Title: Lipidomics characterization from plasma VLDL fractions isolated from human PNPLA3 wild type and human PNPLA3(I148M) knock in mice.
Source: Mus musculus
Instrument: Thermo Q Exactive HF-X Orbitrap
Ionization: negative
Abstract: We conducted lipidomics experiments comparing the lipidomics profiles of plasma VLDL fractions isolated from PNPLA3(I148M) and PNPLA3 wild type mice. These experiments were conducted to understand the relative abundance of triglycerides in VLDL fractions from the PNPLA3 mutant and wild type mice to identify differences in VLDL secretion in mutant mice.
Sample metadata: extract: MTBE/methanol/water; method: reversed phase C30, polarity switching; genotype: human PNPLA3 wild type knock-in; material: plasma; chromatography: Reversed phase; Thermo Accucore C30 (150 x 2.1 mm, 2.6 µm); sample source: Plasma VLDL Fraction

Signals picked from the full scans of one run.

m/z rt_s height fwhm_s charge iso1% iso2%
275.100 3 2.1e5 4 - - -
311.169 3 1.9e5 4 - - -
200.919 3 1.7e5 6 - - -
248.945 8 1.6e5 13 - - -
226.966 8 5.6e4 24 - - -
224.895 12 9.0e4 5 - - -
249.964 12 7.1e4 8 - - -
249.120 12 5.4e4 14 - - -
622.862 12 4.9e4 8 - - -
348.858 13 4.5e4 5 - - -
248.949 13 1.5e5 10 - - -
304.914 14 7.5e4 16 - - -
229.008 14 6.2e4 53 - - -
346.860 14 4.7e4 8 - - -
343.995 15 5.1e4 15 - - -
230.042 15 4.4e4 7 - - -
472.936 17 5.8e4 51 - - -
357.905 17 5.3e4 10 - - -
249.964 17 4.4e4 8 - - -
248.940 18 1.7e5 12 - - -
248.829 18 7.0e4 29 - - -
253.082 18 4.3e4 9 - - -
281.084 22 6.1e4 25 - - -
212.965 22 5.1e4 23 - - -
249.964 22 4.5e4 6 - - -
212.979 24 4.2e4 10 - - -
248.949 24 1.2e5 8 - - -
262.990 25 5.7e4 38 - - -
604.852 27 7.5e4 34 - - -
542.855 27 4.6e4 8 - - -
224.859 28 8.9e4 10 - - -
335.892 28 5.9e4 12 - - -
248.941 30 2.0e5 35 - - -
249.010 30 9.4e4 7 - - -
312.043 30 6.2e4 51 - - -
347.876 30 5.1e4 13 - - -
536.929 31 6.2e4 53 - - -
249.117 34 5.9e4 62 - - -
550.945 35 4.3e4 5 - - -
339.904 37 9.7e4 45 - - -
212.965 37 5.6e4 27 - - -
538.926 40 5.5e4 38 - - -
554.874 40 5.5e4 41 - - -
552.943 40 4.9e4 44 - - -
844.948 40 4.2e4 10 - - -
247.796 41 5.3e4 33 - - -
249.964 41 5.3e4 16 - - -
540.924 41 4.2e4 13 - - -
248.949 42 1.2e5 16 - - -
261.121 42 5.7e4 43 - - -
620.864 43 8.6e4 33 - - -
249.120 43 5.1e4 12 - - -
281.084 43 6.6e4 20 - - -
297.985 43 6.5e4 26 - - -
550.881 43 5.5e4 40 - - -
356.888 43 4.7e4 22 - - -
204.957 44 5.8e4 52 - - -
331.973 44 5.4e4 16 - - -
213.056 46 6.0e4 5 - - -
369.878 47 1.0e5 37 - - -
248.830 47 5.7e4 13 - - -
335.892 47 4.6e4 15 - - -
224.850 48 8.8e4 5 - - -
508.894 48 5.1e4 9 - - -
222.898 49 5.7e4 45 - - -
221.801 50 4.7e4 29 - - -
237.931 50 4.4e4 33 - - -
378.919 51 8.2e4 52 - - -
243.060 51 4.7e4 10 - - -
424.888 51 7.5e4 43 - - -
622.861 51 7.3e4 20 - - -
249.964 52 4.7e4 5 - - -
224.853 53 7.5e4 9 - - -
554.873 53 5.9e4 6 - - -
212.979 53 5.8e4 7 - - -
371.876 53 4.6e4 27 - - -
492.856 53 4.5e4 9 - - -
337.906 54 1.9e5 38 - - -
584.906 54 7.5e4 53 - - -
500.906 54 6.0e4 20 - - -
550.946 54 4.8e4 10 - - -
200.919 54 4.3e4 5 - - -
314.909 55 2.0e5 43 - - -
608.846 55 7.0e4 31 - - -
538.927 55 4.9e4 10 - - -
249.002 58 1.8e5 15 - - -
409.109 58 1.0e5 4 - - -
248.827 58 6.5e4 10 - - -
220.814 60 1.5e5 4 - - -
225.897 60 1.4e5 6 - - -
268.801 60 1.4e5 4 - - -
213.873 60 1.3e5 4 - - -
333.839 60 9.7e4 4 - - -
298.888 60 9.5e4 4 - - -
335.835 60 8.5e4 4 - - -
212.910 60 8.3e4 4 - - -
226.966 60 7.0e4 38 - - -
250.159 60 5.6e4 5 - - -
231.917 61 2.0e5 4 - - -
316.961 61 1.5e5 10 - - -
349.945 61 1.5e5 5 - - -
296.890 61 1.1e5 6 - - -
269.844 61 1.1e5 4 - - -
218.965 61 9.6e4 4 - - -
286.862 61 9.5e4 8 - - -
351.943 61 9.1e4 4 - - -
278.830 61 8.6e4 5 - - -
320.903 61 7.7e4 5 - - -
301.525 61 7.1e4 38 - - -
364.878 61 6.9e4 13 - - -
460.911 61 1.3e5 13 - - -
259.936 61 8.0e4 16 - - -
225.017 61 4.7e4 8 - - -
303.914 62 4.5e4 10 - - -
316.949 63 1.7e5 10 - - -
512.881 63 6.7e4 13 - - -
248.944 64 2.0e5 13 - - -
510.883 64 1.7e5 13 - - -
374.907 64 1.0e5 12 - - -
442.895 64 9.2e4 6 - - -
432.865 64 9.1e4 6 - - -
568.841 64 9.0e4 7 - - -
500.854 64 7.3e4 5 - - -
474.927 64 7.1e4 11 - - -
208.073 64 6.7e4 9 - - -
636.829 64 6.7e4 4 - - -
558.812 64 6.1e4 6 - - -
452.923 65 6.9e4 13 - - -
246.906 66 2.2e5 9 - - -
244.908 66 2.0e5 13 - - -
492.875 66 1.4e5 13 - - -
528.833 66 1.1e5 17 - - -
241.145 66 8.2e4 13 - - -
259.098 66 6.7e4 12 - - -
458.895 66 5.9e4 102 - - -
532.827 66 5.4e4 12 - - -
476.923 66 5.2e4 14 - - -
472.911 66 4.5e4 8 - - -
458.914 67 1.0e5 15 - - -
542.850 67 9.4e4 21 - - -
247.105 67 5.6e4 31 - - -
214.145 67 5.1e4 9 - - -
329.108 68 1.4e5 9 - - -
496.869 68 1.2e5 16 - - -
508.888 68 1.1e5 14 - - -
363.913 68 7.6e4 8 - - -
546.843 68 7.5e4 5 - - -
526.836 68 7.4e4 13 - - -
365.139 68 4.7e4 6 - - -
494.872 69 1.9e5 13 - - -
351.125 69 1.5e5 9 - - -
257.082 69 9.7e4 8 - - -
341.095 69 7.7e4 8 - - -
457.166 69 6.5e4 7 - - -
498.866 69 6.2e4 11 - - -
371.944 69 6.1e4 6 - - -
550.945 69 5.8e4 10 - - -
229.049 69 5.0e4 8 - - -
530.829 70 1.1e5 14 - - -
568.893 70 8.6e4 13 - - -
228.160 70 8.1e4 8 - - -
243.180 70 5.7e4 8 - - -
334.117 70 5.3e4 10 - - -
624.860 70 4.7e4 5 - - -
363.124 70 4.3e4 8 - - -
361.916 70 2.1e5 9 - - -
239.092 70 1.5e5 9 - - -
544.846 70 1.0e5 17 - - -
623.245 70 1.0e5 13 - - -
369.947 70 8.7e4 9 - - -
259.037 70 5.2e4 6 - - -
654.825 70 4.9e4 8 - - -
517.203 71 1.7e5 12 1 52 -
248.949 71 1.3e5 22 - - -
335.129 71 1.1e5 10 - - -
229.087 71 6.5e4 11 - - -
286.081 71 5.9e4 8 - - -
284.114 71 5.4e4 9 - - -
237.076 71 5.2e4 10 - - -
211.097 72 1.6e5 11 - - -
439.156 72 7.3e4 14 - - -
299.027 72 6.1e4 5 - - -
523.101 72 5.3e4 5 - - -
525.154 72 4.7e4 9 - - -
212.979 72 4.4e4 16 - - -
333.114 73 2.0e5 13 - - -
255.066 73 1.1e5 12 - - -
261.135 73 7.4e4 5 - - -
456.898 73 5.7e4 33 - - -
446.907 73 5.3e4 5 - - -
226.801 73 5.1e4 54 - - -
269.140 73 4.8e4 9 - - -
540.924 73 4.2e4 10 - - -
248.945 74 1.8e5 9 - - -
275.824 74 1.6e5 5 - - -
419.112 74 9.6e4 10 - - -
221.082 74 5.5e4 17 - - -
249.116 74 5.4e4 15 - - -
624.247 74 5.0e4 5 - - -
552.943 74 4.8e4 12 - - -
333.077 74 4.3e4 5 - - -
249.006 75 1.9e5 13 - - -
213.056 75 1.8e5 10 - - -
295.155 75 9.8e4 10 - - -
258.135 75 5.5e4 6 - - -
514.894 76 5.1e4 37 - - -
253.145 77 1.3e5 12 - - -
209.154 77 6.9e4 12 - - -
251.092 77 6.8e4 19 - - -
343.995 77 6.0e4 48 - - -
492.856 77 5.4e4 19 - - -
322.971 78 1.2e5 7 - - -
201.113 78 1.4e5 7 - - -
538.973 79 1.4e5 11 - - -
324.969 79 8.1e4 10 - - -
534.931 80 6.8e4 15 - - -
248.830 80 6.5e4 26 - - -
215.128 80 4.9e4 18 - - -
250.160 81 5.6e4 26 - - -
262.990 81 5.4e4 32 - - -
248.941 82 2.0e5 11 - - -
248.850 82 4.3e4 13 - - -
275.824 83 2.1e5 4 - - -
225.897 83 2.0e5 4 - - -
283.856 83 1.8e5 3 - - -
285.854 83 1.3e5 4 - - -
333.077 83 1.1e5 9 - - -
275.880 83 6.8e4 7 - - -
236.106 85 1.2e5 10 - - -
215.051 85 7.7e4 6 - - -
331.973 85 6.0e4 31 - - -
235.170 85 5.3e4 7 - - -
269.082 85 5.3e4 6 - - -
221.154 86 7.2e4 10 - - -
247.796 86 4.9e4 14 - - -
249.006 87 1.8e5 7 - - -
523.102 87 1.8e5 8 1 36 -
248.937 87 9.9e4 6 - - -
317.082 87 8.8e4 7 - - -
325.054 87 6.2e4 5 - - -
431.184 87 5.7e4 5 - - -
550.945 87 4.8e4 8 - - -
242.083 88 1.1e5 8 - - -
316.961 88 4.8e4 14 - - -
348.883 89 5.7e4 29 - - -
224.895 89 5.0e4 19 - - -
204.956 90 4.7e4 14 - - -
334.026 90 4.3e4 9 - - -
249.119 91 6.3e4 38 - - -
455.114 91 5.6e4 6 - - -
248.949 93 1.6e5 22 - - -
249.214 93 4.2e4 6 - - -
221.800 95 8.1e4 60 - - -
338.125 95 6.5e4 10 - - -
550.945 95 5.8e4 50 - - -
293.140 95 1.8e5 9 - - -
312.920 96 4.9e4 4 - - -
224.803 97 7.9e4 53 - - -
225.795 97 7.1e4 22 - - -
844.947 97 5.8e4 6 - - -
471.943 97 4.9e4 8 - - -
223.798 98 1.3e5 35 - - -
248.941 99 2.0e5 13 - - -
289.088 100 1.0e5 8 - - -
568.893 100 5.2e4 20 - - -
249.002 103 2.0e5 13 - - -
486.952 103 5.5e4 25 - - -
212.979 103 5.1e4 23 - - -
243.060 104 4.5e4 23 - - -
204.957 105 4.7e4 11 - - -
256.955 106 1.4e5 70 - - -
335.892 106 5.4e4 11 - - -
249.006 107 1.9e5 4 - - -
224.844 107 9.7e4 26 - - -
247.105 107 6.9e4 34 - - -
356.888 107 6.3e4 36 - - -
508.893 107 4.4e4 8 - - -
285.909 108 1.7e5 5 - - -
200.919 108 1.5e5 4 - - -
226.966 108 1.3e5 4 - - -
239.903 108 1.2e5 5 - - -
222.898 108 1.0e5 8 - - -
230.956 108 1.0e5 44 - - -
272.899 108 8.2e4 13 - - -
248.830 108 7.3e4 30 - - -
248.933 108 6.5e4 6 - - -
224.895 108 5.6e4 17 - - -
249.964 109 6.1e4 15 - - -
552.943 109 5.5e4 14 - - -
233.154 109 4.8e4 10 - - -
411.104 112 5.1e4 4 - - -
244.056 113 4.2e4 9 - - -
492.856 113 6.4e4 56 - - -
542.853 113 4.5e4 14 - - -
357.905 114 6.4e4 17 - - -
212.979 114 5.7e4 5 - - -
346.997 114 4.7e4 8 - - -
249.005 116 2.1e5 16 - - -
309.174 116 1.1e5 11 - - -
249.118 116 6.6e4 42 - - -
248.730 116 6.5e4 32 - - -
348.883 116 5.8e4 8 - - -
253.083 116 5.1e4 6 - - -
248.949 117 1.8e5 31 - - -
654.826 117 6.1e4 50 - - -
514.922 117 6.1e4 23 - - -
582.909 117 5.4e4 32 - - -
248.896 119 1.8e5 11 - - -
313.175 119 5.2e4 12 - - -
534.932 120 4.9e4 37 - - -
239.903 120 4.2e4 8 - - -
262.989 122 5.9e4 34 - - -
514.894 122 5.5e4 5 - - -
236.106 122 4.5e4 8 - - -
212.965 123 6.1e4 83 - - -
522.910 123 5.9e4 11 - - -
247.796 123 4.2e4 4 - - -
248.826 124 5.7e4 9 - - -
390.822 124 5.7e4 8 - - -
602.854 124 4.2e4 12 - - -
353.201 125 7.0e4 7 - - -
283.192 126 7.6e4 13 - - -
334.027 126 4.8e4 13 - - -
232.932 129 1.0e5 5 - - -
250.981 129 7.8e4 38 - - -
237.931 129 5.0e4 6 - - -
380.931 130 5.5e4 31 - - -
297.985 130 4.7e4 9 - - -
248.944 131 2.1e5 17 - - -
369.878 131 1.2e5 57 - - -
556.872 131 4.8e4 11 - - -
348.883 131 4.3e4 19 - - -
239.903 131 4.6e4 14 - - -
249.964 133 5.2e4 5 - - -
249.214 134 5.3e4 10 - - -
534.867 134 5.2e4 9 - - -
227.906 135 7.7e4 71 - - -
371.876 136 6.8e4 84 - - -
656.823 136 5.0e4 30 - - -
642.807 136 4.5e4 7 - - -
534.931 137 6.4e4 9 - - -
262.989 137 4.6e4 7 - - -
294.181 140 4.7e4 16 - - -
212.979 140 5.5e4 24 - - -
247.796 141 5.6e4 33 - - -
248.895 143 1.5e5 8 - - -
576.883 143 4.4e4 17 - - -
238.008 144 1.5e5 52 - - -
586.837 144 4.7e4 14 - - -
257.940 145 2.2e5 4 - - -
304.914 145 7.4e4 32 - - -
248.827 145 6.5e4 12 - - -
426.886 145 6.5e4 10 - - -
371.901 145 4.6e4 19 - - -
249.006 146 2.1e5 22 - - -
346.883 147 6.0e4 7 - - -
346.997 148 8.3e4 12 - - -
230.042 148 4.7e4 21 - - -
212.988 148 4.5e4 6 - - -
248.949 149 1.5e5 10 - - -
248.939 149 1.3e5 6 - - -
327.180 149 7.6e4 15 - - -
540.924 150 5.9e4 23 - - -
272.051 150 4.8e4 15 - - -
471.942 151 4.1e4 9 - - -
485.140 152 1.1e5 10 - - -
239.067 152 5.6e4 5 - - -
460.892 152 5.3e4 9 - - -
490.859 155 4.7e4 9 - - -
393.944 155 4.5e4 10 - - -
248.830 157 7.0e4 10 - - -
348.883 157 5.5e4 9 - - -
248.941 158 2.0e5 18 - - -
249.120 158 5.9e4 6 - - -
294.954 158 5.4e4 8 - - -
249.002 158 1.8e5 6 - - -
378.933 158 1.2e5 90 - - -
652.829 158 5.6e4 7 - - -
212.979 158 5.2e4 13 - - -
301.526 158 4.3e4 21 - - -
390.871 159 2.0e5 4 - - -
232.932 159 1.7e5 4 - - -
362.876 159 1.4e5 5 - - -
303.914 159 1.3e5 7 - - -
273.034 159 9.8e4 6 - - -
349.873 159 8.1e4 24 - - -
250.981 159 8.0e4 9 - - -
316.961 159 4.4e4 6 - - -
224.843 160 1.1e5 40 - - -
226.966 160 8.0e4 58 - - -
335.892 160 5.2e4 22 - - -
357.905 161 9.2e4 52 - - -
250.159 161 6.5e4 71 - - -
348.858 162 9.4e4 10 - - -
227.028 162 7.9e4 9 - - -
272.051 162 7.0e4 9 - - -
248.827 162 7.0e4 8 - - -
392.820 162 6.9e4 112 - - -
244.055 162 6.7e4 48 - - -
640.810 163 6.7e4 9 - - -
